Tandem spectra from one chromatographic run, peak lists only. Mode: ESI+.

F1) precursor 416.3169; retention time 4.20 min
Ion m/z  norm. int.
110.0709  47
163.0726  34
194.0927  39
195.0873  49
196.1009  38
213.1372  50
226.1051  71
239.1136  39
240.1248  55
256.1206  45
271.1431  133
283.1138  42
284.1298  66
299.1402  959
300.1424  110
344.2985  40
353.2773  47
416.3160  999

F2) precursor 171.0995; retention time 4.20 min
Ion m/z  norm. int.
84.9575  143
91.0524  95
94.0745  93
128.9834  117
131.9343  76
139.0802  57
145.9402  38
147.0065  102
148.0057  93
148.0605  95
149.8495  52
149.9413  36
153.0192  67
155.9751  67
160.0546  90
171.1012  999

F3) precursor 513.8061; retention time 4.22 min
Ion m/z  norm. int.
80.0533  274
84.0437  248
89.0573  269
110.0720  492
133.0886  792
164.0903  264
177.1143  507
196.1275  254
220.9220  248
221.1366  316
263.1436  839
298.1714  362
412.7094  430
427.9622  248
439.1800  305
439.8677  285
448.6959  999
494.2971  269

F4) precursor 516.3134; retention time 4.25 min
Ion m/z  norm. int.
86.0953  143
89.0616  314
93.0462  94
110.0714  999
111.0769  158
133.0856  228
195.0768  99
263.1386  333
377.1926  137
412.7050  195
413.2053  179
434.2024  105
448.6968  320
512.9833  108
513.2372  820
513.4882  396
513.7336  365
513.9910  235

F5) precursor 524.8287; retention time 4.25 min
Ion m/z  norm. int.
89.0587  519
110.0720  271
133.0873  999
221.1380  819
227.9297  291
230.1642  296
254.1432  252
301.9915  271
339.1111  242
373.1331  267
403.2090  271
466.2346  306
471.1973  257
498.4846  310
507.4977  388
508.0157  276
511.5341  296
523.2606  262

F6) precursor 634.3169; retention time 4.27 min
Ion m/z  norm. int.
86.0949  279
104.1079  307
120.0806  999
184.0705  303
199.1099  267
203.1004  752
218.9824  239
227.0993  789
331.1637  340
338.1438  226
372.1974  562
373.1939  619
457.2831  307
485.2741  271
494.1405  222
522.7277  182
557.2728  210
581.2520  287

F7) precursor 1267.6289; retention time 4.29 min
Ion m/z  norm. int.
120.0814  155
199.0717  161
203.1054  251
227.1047  434
331.1586  168
355.1611  999
356.1659  236
373.2010  150
485.2698  161
540.2206  153
557.2552  488
581.2626  174
783.3576  544
784.3570  212
945.9276  153
1065.5254  197
1264.4100  147
1267.6134  763

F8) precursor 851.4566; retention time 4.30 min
Ion m/z  norm. int.
120.0815  159
164.9594  113
175.1164  70
203.0528  93
219.1496  156
227.9259  75
319.9329  86
333.1997  73
355.1181  69
557.4724  90
688.1392  65
719.5325  109
763.3318  65
770.1273  67
774.4025  116
808.0012  999
809.0136  181
851.4641  97

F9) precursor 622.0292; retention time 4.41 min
Ion m/z  norm. int.
186.9600  26
227.9302  34
242.9300  30
245.9457  49
247.9304  30
269.9422  30
289.9425  32
290.9227  47
331.9556  27
351.9583  53
393.9726  26
411.9834  38
413.9771  41
455.9793  27
477.9854  27
540.0061  115
558.0266  32
622.0314  999

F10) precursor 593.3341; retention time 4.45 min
Ion m/z  norm. int.
89.0603  102
104.1059  158
133.0871  100
184.0729  176
226.1454  63
283.1390  78
285.1621  172
322.8453  59
336.9935  67
343.1666  999
344.1718  808
345.1738  135
348.1986  74
468.2484  59
469.2585  91
590.3178  119
591.3161  534
593.3293  544

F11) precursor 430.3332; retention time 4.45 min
Ion m/z  norm. int.
125.0565  63
143.0148  63
178.9991  67
213.1339  60
222.0112  80
239.1738  68
262.9300  60
279.1570  67
280.0866  77
284.1660  65
299.1503  115
303.9357  70
307.9435  68
311.9550  67
328.8367  68
376.1154  62
428.3062  95
430.3328  999

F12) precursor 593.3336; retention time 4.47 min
Ion m/z  norm. int.
104.1099  189
129.1056  131
159.1159  133
184.0719  440
271.1431  254
285.1572  203
343.1621  999
344.1713  493
345.1738  353
376.9317  119
417.2019  128
470.2672  397
471.2798  169
497.9686  131
531.2260  116
574.3144  210
591.2639  116
591.3087  525

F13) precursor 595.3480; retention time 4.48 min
Ion m/z  norm. int.
126.0904  68
166.0853  71
171.1114  66
184.0736  328
185.0796  101
285.1557  81
343.1642  67
344.1634  119
345.1779  286
346.1864  159
470.2627  155
471.2703  290
564.5231  65
574.3093  87
576.3201  78
592.3294  271
593.3168  119
595.3563  999

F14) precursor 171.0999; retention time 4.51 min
Ion m/z  norm. int.
95.0886  73
100.9888  58
109.0765  60
110.0157  48
110.0694  85
111.0792  143
117.0064  77
125.9848  60
130.0131  67
149.9440  48
150.0116  131
153.0237  101
165.0056  50
167.9540  93
171.0994  999

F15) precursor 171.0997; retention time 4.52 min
Ion m/z  norm. int.
95.0124  64
95.0858  94
106.0045  90
110.0695  122
125.9577  99
128.9843  71
131.9312  90
147.9422  75
151.0768  108
171.0987  999

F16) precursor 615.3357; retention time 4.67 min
Ion m/z  norm. int.
104.1084  228
129.1050  448
183.1219  235
184.0726  999
202.9936  209
222.9603  182
283.1019  175
291.1432  201
303.1209  171
336.0788  163
349.1406  182
390.9967  179
478.2127  163
518.3281  198
552.9554  224
598.3265  167
601.4277  205
613.3154  201

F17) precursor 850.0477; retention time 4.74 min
Ion m/z  norm. int.
215.1126  55
228.9101  81
236.9556  75
245.9391  82
246.9187  107
248.9050  59
250.9157  60
280.1976  52
319.9322  88
335.8766  61
359.9428  66
522.9248  55
675.9931  60
755.0148  61
791.7504  53
808.0002  999
809.0147  224
850.0472  187

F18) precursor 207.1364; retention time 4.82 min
Ion m/z  norm. int.
85.0337  133
91.0555  99
93.0741  129
99.1147  109
133.0641  78
143.9945  116
146.0524  119
147.1001  116
149.0217  122
149.9373  88
162.9995  78
164.1142  296
170.9584  85
177.0982  109
179.0924  85
181.0202  150
182.1265  82
207.1354  999

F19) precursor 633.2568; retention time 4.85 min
Ion m/z  norm. int.
169.0998  201
184.0720  320
237.0706  282
245.0427  209
270.1140  406
274.2298  192
285.1387  307
289.1199  188
299.1316  273
345.1461  999
346.1486  248
448.2128  243
506.7854  243
530.9591  222
615.2429  248
619.2851  209
631.2352  307
633.2521  222

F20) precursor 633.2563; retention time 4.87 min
Ion m/z  norm. int.
146.9864  185
173.1276  165
185.1292  272
201.1593  188
243.1163  192
253.1978  256
273.1849  289
286.0710  155
345.1495  713
347.2812  185
383.2917  222
392.2456  175
401.3023  999
419.3181  370
544.0353  178
559.3242  168
595.3531  195
633.2590  232

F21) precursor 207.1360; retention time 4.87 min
Ion m/z  norm. int.
84.9616  125
95.0188  100
115.0762  118
118.9511  96
124.0874  139
137.1362  100
146.9718  118
146.9983  111
207.1358  999

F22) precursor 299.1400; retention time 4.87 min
Ion m/z  norm. int.
115.0555  179
167.0702  159
181.0833  136
183.0903  152
191.1178  171
196.1180  233
197.1116  144
207.1050  140
222.1209  190
239.1204  179
251.1674  148
254.1351  187
256.1368  144
275.0668  233
275.1112  152
279.2280  206
281.1496  152
299.1418  999

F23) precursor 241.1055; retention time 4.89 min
Ion m/z  norm. int.
92.0138  111
121.1025  102
123.0774  86
125.0980  114
127.9761  111
136.9881  46
141.9555  105
149.0880  68
159.9677  204
163.9759  96
168.0797  80
169.0873  71
182.0732  65
220.1022  77
223.1699  207
241.1066  999

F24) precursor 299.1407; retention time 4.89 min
Ion m/z  norm. int.
80.9482  270
85.0299  201
135.0422  244
135.1192  184
188.0984  193
192.9500  159
211.1283  291
213.1491  193
214.9162  232
224.9894  159
238.1152  210
239.1133  163
241.1571  214
246.0976  159
248.0898  163
258.1116  176
297.1634  193
299.1370  999

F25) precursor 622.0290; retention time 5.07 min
Ion m/z  norm. int.
149.1318  43
201.1628  43
215.1774  35
227.1403  51
227.9276  44
245.9354  67
290.9278  36
309.2560  155
331.9548  47
337.2589  64
345.1579  36
355.2652  102
413.9759  48
448.3067  572
449.3173  34
450.3188  46
540.0024  91
622.0275  999

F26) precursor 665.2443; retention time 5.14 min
Ion m/z  norm. int.
136.0745  290
160.0764  275
161.0718  183
186.0793  164
188.0719  374
208.0825  195
217.1261  202
224.1678  191
233.0912  461
291.0962  187
315.0972  599
315.1375  999
316.1014  267
316.2816  187
317.1450  324
333.1057  446
443.1484  408
529.2180  221

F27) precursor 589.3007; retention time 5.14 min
Ion m/z  norm. int.
81.0688  79
97.0284  77
104.1079  254
105.1159  85
119.0928  114
124.1189  122
125.0001  128
140.9977  77
184.0732  999
185.0756  116
252.8511  90
316.1447  90
339.1172  81
417.3347  79
421.2612  79
464.2194  171
465.2235  303
589.2944  102

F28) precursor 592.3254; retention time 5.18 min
Ion m/z  norm. int.
104.1091  460
107.0867  95
184.0712  999
185.0785  169
284.1587  108
296.1789  97
299.1414  152
346.1953  128
398.2429  101
406.2137  187
425.1762  97
466.2339  500
467.2413  108
488.0340  97
572.5396  121
581.6721  117
590.3165  222
592.3287  550

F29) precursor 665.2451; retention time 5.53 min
Ion m/z  norm. int.
86.0956  358
101.0266  388
120.0798  805
161.0722  323
188.0764  552
215.0815  303
315.1139  701
315.1430  959
333.1145  994
443.1033  303
444.1534  502
452.2444  522
464.2610  298
470.2626  388
488.2663  999
494.2838  303
529.2111  681
650.6476  308

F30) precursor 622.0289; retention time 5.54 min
Ion m/z  norm. int.
141.0156  48
203.1809  49
211.1497  46
225.1646  51
243.9372  45
247.9357  58
331.9565  71
339.2703  155
351.9677  80
353.9581  44
414.3027  422
415.9800  47
432.3131  249
450.3290  95
477.9887  48
540.0032  168
558.0187  72
622.0323  999

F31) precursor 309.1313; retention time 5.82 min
Ion m/z  norm. int.
81.0711  85
85.0611  88
99.0423  96
121.0321  126
126.0370  115
145.0191  82
167.0695  93
181.1604  159
190.0100  85
197.0479  112
217.0917  77
229.0755  118
235.2056  104
241.0769  91
269.0566  96
275.0572  93
288.1482  93
309.1306  999

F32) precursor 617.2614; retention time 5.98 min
Ion m/z  norm. int.
184.0760  117
227.9225  143
228.9105  125
238.1117  162
254.1427  154
269.9385  110
274.9307  163
297.1252  588
299.1379  205
313.1161  296
539.9976  139
557.9982  143
581.2421  467
582.2460  305
583.2479  106
599.2545  890
600.2496  560
617.2660  999

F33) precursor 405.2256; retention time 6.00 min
Ion m/z  norm. int.
114.0638  85
129.0179  85
149.0973  83
161.1371  99
170.1538  78
200.0776  96
205.9210  78
228.1029  85
235.0886  83
241.1021  107
306.1133  107
358.2139  112
359.2611  101
371.1861  87
373.1475  94
383.1849  101
403.1379  105
405.2254  999

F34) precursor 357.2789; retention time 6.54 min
Ion m/z  norm. int.
95.0912  114
109.1026  150
121.0982  129
135.0881  129
147.1138  233
149.1332  165
153.1006  141
161.1342  185
175.1495  117
203.1845  138
221.1299  120
225.1611  129
230.9747  153
247.1729  150
280.1277  165
289.2169  150
339.2493  153
357.2824  999

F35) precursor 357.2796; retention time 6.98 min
Ion m/z  norm. int.
91.0525  100
119.0858  106
123.0413  87
133.0972  106
143.0932  77
174.9010  77
189.1683  85
195.1376  123
209.1523  102
215.1823  122
260.7990  91
275.2016  170
295.2287  100
302.7961  98
327.1425  100
338.2182  75
341.2622  127
357.2835  999

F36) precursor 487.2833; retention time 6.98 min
Ion m/z  norm. int.
86.0972  188
104.1071  999
105.1164  85
146.9816  221
149.1319  60
162.9431  79
184.0763  66
188.0504  50
192.9601  62
285.2411  223
422.9974  57
431.2170  655
432.2259  167
449.7805  53
450.2996  168
451.7257  50
484.3192  52
487.2840  623

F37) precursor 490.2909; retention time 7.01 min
Ion m/z  norm. int.
76.0709  164
86.0957  161
104.1056  164
114.9577  185
146.9797  175
164.9912  129
169.0811  171
184.0745  210
184.1234  129
264.0822  129
285.2395  199
316.2928  150
335.2734  164
355.2937  129
373.2148  140
423.2972  164
431.2178  996
490.2877  999

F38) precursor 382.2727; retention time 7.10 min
Ion m/z  norm. int.
81.0686  181
82.0760  75
99.9908  68
110.1048  70
128.9726  64
140.0053  62
202.9977  62
213.0036  62
264.2691  228
266.2867  463
267.2885  126
284.2942  999
285.3023  181
286.0339  66
325.1032  88
364.2656  190
365.2062  75
382.2761  660

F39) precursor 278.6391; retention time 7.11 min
Ion m/z  norm. int.
82.0759  500
86.0943  645
93.0692  436
95.0877  309
104.1062  908
117.9380  481
136.9304  472
153.0278  300
162.9474  844
167.0426  999
180.9565  481
183.0202  345
183.0692  309
184.0712  745
221.0517  363
233.1083  300
240.1034  917
250.1008  608

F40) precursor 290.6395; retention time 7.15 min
Ion m/z  norm. int.
104.1072  999
105.0650  316
124.9998  913
131.0046  359
137.1413  338
161.1365  345
180.9419  273
181.1215  331
184.0735  690
200.8571  295
201.9370  338
210.9730  518
221.9091  316
240.1005  295
247.1258  388
248.1086  280
265.1294  323
265.2715  280

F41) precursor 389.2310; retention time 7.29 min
Ion m/z  norm. int.
81.0729  47
91.0540  59
93.0725  64
95.0868  50
143.0463  54
147.1113  52
219.0977  52
223.1046  53
229.0997  63
231.0203  49
233.1560  70
336.1308  49
336.3968  69
353.1585  49
367.1805  130
387.0737  52
387.2296  49
389.2359  999

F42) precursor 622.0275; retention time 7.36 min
Ion m/z  norm. int.
187.1498  47
227.9246  60
232.9318  53
243.9379  66
245.9357  106
247.9292  54
269.0141  50
274.9351  67
287.9434  54
289.9452  62
339.2444  73
361.2764  51
474.2320  60
477.9830  49
539.3111  84
558.0139  72
619.3226  102
622.0306  999

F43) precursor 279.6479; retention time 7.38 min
Ion m/z  norm. int.
86.0974  138
104.1063  163
105.0706  57
110.9729  79
112.9940  59
118.9238  140
125.0002  526
136.9313  102
148.0429  57
162.9502  84
181.0272  188
184.0729  731
198.9672  174
216.9765  65
223.1287  73
240.0985  999
241.1045  85
271.1472  55

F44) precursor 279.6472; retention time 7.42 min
Ion m/z  norm. int.
86.0959  233
87.0982  77
95.0880  121
104.1079  244
124.9995  652
131.0021  83
133.0636  54
135.9246  65
136.9342  73
162.9455  97
167.0440  101
180.9618  59
181.0256  182
184.0732  453
240.1010  999
241.1065  221
252.1350  58
261.1115  53

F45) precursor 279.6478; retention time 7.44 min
Ion m/z  norm. int.
96.0895  210
104.1086  233
124.9980  180
149.0299  207
152.0403  150
154.9434  346
158.0390  169
164.9566  146
175.1476  270
177.1326  210
184.0727  999
190.9630  207
210.9621  150
239.2313  180
240.0991  838
246.9916  150
255.9005  188
273.0165  233

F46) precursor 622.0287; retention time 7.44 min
Ion m/z  norm. int.
86.0963  58
147.1157  51
157.0992  55
165.0968  61
206.9679  56
247.9290  82
248.9140  111
267.9408  55
269.9323  58
329.9562  55
331.9608  90
361.2816  209
362.2754  128
540.0095  180
540.9428  58
619.2800  55
620.3780  64
622.0289  999

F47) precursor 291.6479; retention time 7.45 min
Ion m/z  norm. int.
104.1089  95
112.9943  157
118.9244  170
125.0007  161
161.0994  119
162.9469  115
163.0161  106
173.0581  108
184.0730  417
216.9854  143
240.0978  384
240.1944  88
249.1877  999
250.1909  146
258.0384  84
259.1265  88
269.1569  84
283.1478  252

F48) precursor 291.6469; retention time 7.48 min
Ion m/z  norm. int.
99.1144  303
104.1062  549
136.9299  336
158.9282  369
164.9794  303
167.1139  336
173.9850  287
184.0740  802
188.9248  319
195.0320  295
204.0885  319
217.0785  287
219.1771  287
228.9783  295
236.0853  401
240.1001  991
249.1835  999
262.9750  360

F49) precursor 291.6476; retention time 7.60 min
Ion m/z  norm. int.
104.1044  300
105.1111  163
106.0756  174
111.0810  123
112.9947  286
124.9981  134
131.0063  156
184.0769  999
192.9540  221
198.9662  311
216.9810  127
225.0643  170
226.9528  134
240.0985  376
241.0719  127
255.0060  192
269.1473  127
287.8794  152

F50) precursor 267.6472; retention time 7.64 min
Ion m/z  norm. int.
86.0958  161
104.1073  116
112.9917  142
118.9184  185
124.9999  324
136.9315  222
154.9404  61
162.9457  108
180.9581  192
181.0287  85
184.0738  805
185.0753  99
198.9704  89
210.9666  70
216.9745  66
228.9774  70
240.1005  999
241.1060  110

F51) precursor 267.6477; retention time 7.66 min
Ion m/z  norm. int.
86.0954  186
104.1081  360
112.9922  102
118.9203  116
124.9986  442
131.0031  106
139.0316  86
142.9615  80
166.0614  118
180.9565  304
181.0233  110
184.0731  999
185.0759  86
198.9678  102
216.9817  82
240.0999  851
241.1016  87
258.0447  86

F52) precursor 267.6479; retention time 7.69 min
Ion m/z  norm. int.
81.0722  300
86.0962  377
93.0676  115
112.9934  213
122.9197  119
123.1239  115
124.9992  189
136.1585  108
158.0402  161
162.9407  122
167.0203  129
167.0443  143
175.8993  108
184.0751  999
198.9702  115
240.1006  587
242.1086  140
257.1643  147

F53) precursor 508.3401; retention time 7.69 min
Ion m/z  norm. int.
86.0979  59
104.1074  620
124.1209  48
124.9991  325
157.0685  49
162.9833  71
184.0750  999
185.0744  106
186.0799  82
192.9589  54
349.1781  54
363.2931  48
409.2835  85
468.3564  165
469.3689  49
496.3523  49
506.3640  548
508.3467  860

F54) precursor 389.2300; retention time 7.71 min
Ion m/z  norm. int.
81.0701  41
86.0948  32
101.0593  37
131.0843  49
134.0644  34
181.0353  34
191.1359  34
209.0725  36
213.0759  37
243.1000  32
259.2498  31
289.3139  46
303.1440  34
307.1910  31
367.2523  33
369.1978  98
387.3325  75
389.2327  999

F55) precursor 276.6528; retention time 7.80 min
Ion m/z  norm. int.
85.1031  304
86.0181  268
104.1088  622
112.9906  753
130.0667  311
136.9335  275
149.0138  290
163.0168  311
164.9404  261
170.9950  319
180.9587  927
184.0748  999
195.0788  261
224.0985  326
237.1509  275
249.1504  413
255.9986  594
268.1556  709

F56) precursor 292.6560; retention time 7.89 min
Ion m/z  norm. int.
93.0692  369
104.1081  999
125.0013  233
131.0031  340
154.9421  301
162.9464  480
167.0450  247
184.0161  247
184.0761  699
192.9567  402
220.7499  247
228.9600  257
228.9776  262
240.0975  849
257.2286  247
273.0013  359
284.1492  349
289.1232  267

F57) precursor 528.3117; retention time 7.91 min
Ion m/z  norm. int.
81.0690  119
91.0547  119
104.1067  396
124.9989  127
184.0732  958
185.0747  388
186.0788  430
187.0817  84
240.0989  86
313.2736  81
356.2917  75
387.2905  649
388.2945  150
498.7773  83
510.2956  237
511.3080  144
525.3658  170
528.3156  999

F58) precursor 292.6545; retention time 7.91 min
Ion m/z  norm. int.
97.0953  187
104.1075  728
112.9887  229
114.9815  172
130.9818  175
152.9195  153
182.9755  153
184.0751  999
187.0168  236
191.0098  233
210.9728  282
229.9708  183
229.9887  172
240.1067  511
241.1057  305
256.0057  297
265.2516  187
287.8204  168

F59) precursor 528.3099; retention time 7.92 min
Ion m/z  norm. int.
81.0706  77
86.0973  104
91.0535  64
98.9853  77
104.1057  150
119.0859  97
124.9982  92
184.0723  355
185.0783  169
186.0789  256
340.2961  69
356.2844  70
387.2886  544
388.2958  182
507.3599  90
510.3090  216
525.3693  80
528.3156  999

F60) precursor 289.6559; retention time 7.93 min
Ion m/z  norm. int.
86.0948  256
97.0983  186
104.1082  306
121.1020  293
124.9987  263
136.9281  230
169.0887  183
184.0715  303
199.9425  230
216.9524  213
223.0388  186
237.9918  173
240.1022  999
271.9832  203
273.0030  183
274.0182  176
277.1519  553
288.1430  216

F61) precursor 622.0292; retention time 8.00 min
Ion m/z  norm. int.
104.1091  72
184.0847  128
223.9109  55
225.9294  84
225.9942  79
227.9270  160
232.9285  55
287.0937  53
288.9689  62
321.2373  61
363.2917  116
477.9731  60
518.3205  68
540.0016  112
542.3184  58
560.2864  72
610.9318  55
622.0240  999

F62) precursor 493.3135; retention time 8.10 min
Ion m/z  norm. int.
86.0969  65
104.1060  340
105.1120  25
125.0010  104
126.0045  21
163.0173  18
166.0638  31
184.0726  858
185.0769  24
243.1246  21
258.1098  31
313.2778  69
314.2709  16
455.2335  13
478.3317  75
479.3449  31
491.2512  19
493.3132  999

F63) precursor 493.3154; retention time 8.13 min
Ion m/z  norm. int.
86.0963  28
104.1068  299
125.0001  121
137.1372  14
166.0571  19
184.0742  999
185.0805  38
221.1549  14
230.9378  15
258.1107  18
290.1658  19
313.2770  30
361.9898  16
411.8282  14
438.1278  16
478.3300  60
487.7733  15
493.3161  488

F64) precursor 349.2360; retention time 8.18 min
Ion m/z  norm. int.
81.0706  71
145.0975  119
149.1250  100
153.0747  69
156.9011  66
174.9911  100
177.1241  73
187.0819  85
189.1649  69
195.1134  71
205.9526  71
211.1638  87
222.0178  68
265.0634  89
297.2308  94
330.2854  69
347.2694  91
349.2357  999

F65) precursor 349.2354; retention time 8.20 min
Ion m/z  norm. int.
86.0937  87
115.0368  91
123.0824  107
140.0772  97
145.0989  123
158.0363  95
184.0762  170
188.0326  101
189.1602  140
195.0216  99
209.1124  93
262.2501  91
264.2630  148
285.8479  93
307.2231  89
329.2448  148
347.2229  87
349.2354  999

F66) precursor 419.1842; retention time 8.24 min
Ion m/z  norm. int.
96.0904  100
109.1021  91
122.9759  129
135.0809  109
152.0128  100
155.0092  310
167.0329  155
179.1757  164
199.0309  104
263.1930  109
263.2396  144
271.1206  111
295.1092  104
337.1683  104
357.1568  93
365.1296  100
417.2579  190
419.1859  999

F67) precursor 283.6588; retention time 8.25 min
Ion m/z  norm. int.
83.0855  150
86.1036  120
99.0778  127
104.1060  225
108.9626  117
118.9223  117
124.9993  197
131.0012  145
131.0876  115
145.0998  112
184.0736  999
185.0818  200
195.0685  187
226.0150  130
240.8888  112
261.8967  207
264.2430  117
279.9037  127

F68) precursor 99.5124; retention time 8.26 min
Ion m/z  norm. int.
79.0008  228
79.9968  77
82.0529  66
88.0055  522
89.0036  104
96.9429  62
96.9849  89
97.0092  999
97.0840  25
98.0075  99

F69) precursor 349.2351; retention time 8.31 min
Ion m/z  norm. int.
81.0688  68
85.0998  38
92.0606  51
109.1029  47
121.0651  42
184.0726  116
185.0821  45
189.1250  47
195.1369  70
207.1370  51
212.1020  40
247.0934  44
262.2518  36
264.2661  117
317.2140  104
323.1390  36
334.0460  41
349.2361  999

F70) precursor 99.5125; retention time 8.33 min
Ion m/z  norm. int.
79.0022  185
85.0235  173
87.0053  352
88.0041  773
88.0258  97
89.0039  221
96.0086  165
97.0093  999
98.0084  255

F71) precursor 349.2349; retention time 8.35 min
Ion m/z  norm. int.
84.0829  79
115.0397  74
121.0639  70
125.0564  85
174.9584  78
184.0746  281
193.0385  88
202.1003  70
205.1690  99
211.2196  87
221.1548  88
224.1796  85
232.8039  74
236.2360  97
249.1118  70
264.2611  141
305.2614  70
349.2383  999

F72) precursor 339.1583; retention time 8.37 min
Ion m/z  norm. int.
116.9717  113
132.9952  126
142.9994  128
145.0142  126
158.9937  245
170.9960  294
174.9903  296
176.9913  132
275.1148  270
275.1548  424
293.1310  198
301.1415  162
309.1395  177
311.1392  396
314.1460  119
316.1406  999
317.1417  115
331.2231  134

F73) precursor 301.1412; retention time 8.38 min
Ion m/z  norm. int.
91.0554  62
107.0871  45
119.0828  53
130.9988  39
163.8989  45
183.1078  35
201.1671  51
217.0597  43
219.1378  39
237.1858  43
257.1011  36
257.8409  36
275.1541  55
279.1571  41
290.1712  38
293.1636  46
299.1550  56
301.1419  999

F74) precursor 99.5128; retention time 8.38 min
Ion m/z  norm. int.
76.0197  162
78.0005  91
78.9992  89
82.0666  119
84.9954  139
88.0043  683
89.0014  207
97.0091  999
97.9577  109
98.0078  180

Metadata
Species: Homo sapiens
MS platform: maXis 4G
Preparation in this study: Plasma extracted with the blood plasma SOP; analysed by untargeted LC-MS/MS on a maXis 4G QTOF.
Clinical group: healthy
Material: blood plasma
Study: Nobel twin study blood plasma
